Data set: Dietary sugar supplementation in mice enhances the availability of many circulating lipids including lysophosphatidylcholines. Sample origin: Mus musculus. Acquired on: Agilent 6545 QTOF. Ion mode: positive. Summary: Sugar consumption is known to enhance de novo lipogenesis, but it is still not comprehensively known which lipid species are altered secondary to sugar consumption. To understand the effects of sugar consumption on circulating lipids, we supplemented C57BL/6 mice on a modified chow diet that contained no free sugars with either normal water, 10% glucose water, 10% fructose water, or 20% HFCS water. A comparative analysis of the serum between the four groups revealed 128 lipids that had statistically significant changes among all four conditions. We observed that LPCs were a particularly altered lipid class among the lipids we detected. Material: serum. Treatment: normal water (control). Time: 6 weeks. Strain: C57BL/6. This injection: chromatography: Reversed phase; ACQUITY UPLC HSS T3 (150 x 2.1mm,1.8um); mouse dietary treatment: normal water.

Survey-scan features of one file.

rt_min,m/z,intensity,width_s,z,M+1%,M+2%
6.30,952.6,3.0e2,3,-,-,-
6.31,319.3,5.3e2,10,-,-,-
6.31,990.7,4.4e2,96,-,-,-
6.31,1298.7,3.7e2,32,-,-,-
6.33,658.5,8.2e2,15,-,-,-
6.33,440.4,3.2e2,6,-,-,-
6.34,283.3,1.3e3,35,-,-,-
6.34,748.8,1.0e3,30,-,-,-
6.34,358.4,6.9e2,9,-,-,-
6.35,572.4,3.3e2,28,-,-,-
6.35,616.5,3.1e2,4,-,-,-
6.36,489.2,1.2e3,7,-,-,-
6.36,511.2,5.1e2,6,-,-,-
6.37,438.4,3.5e2,9,-,-,-
6.38,614.5,1.1e3,12,-,-,-
6.38,506.2,7.8e2,8,-,-,-
6.38,430.4,6.9e2,6,-,-,-
6.38,716.4,4.4e2,135,-,-,-
6.39,433.2,1.8e3,7,1,22,-
6.39,321.2,6.3e2,7,-,-,-
6.40,440.4,3.2e2,6,-,-,-
6.41,528.4,3.3e2,8,-,-,-
6.41,660.5,3.3e2,4,-,-,-
6.43,864.5,3.9e2,22,-,-,-
6.43,634.5,3.0e2,6,-,-,-
6.44,610.8,2.9e2,10,-,-,-
6.45,615.5,4.5e2,12,-,-,-
6.47,454.4,3.9e2,7,-,-,-
6.49,374.3,8.5e2,9,-,-,-
6.49,335.3,6.4e2,11,-,-,-
6.49,396.4,3.3e2,3,-,-,-
6.49,864.5,3.1e2,2,-,-,-
6.50,453.4,1.2e3,8,-,-,-
6.51,770.8,1.0e3,347,-,-,-
6.51,528.9,4.2e2,54,-,-,-
6.52,936.6,3.0e2,8,-,-,-
6.52,264.9,3.0e2,8,-,-,-
6.54,616.5,3.1e2,5,-,-,-
6.55,237.1,3.5e2,6,-,-,-
6.56,486.3,3.6e2,5,-,-,-
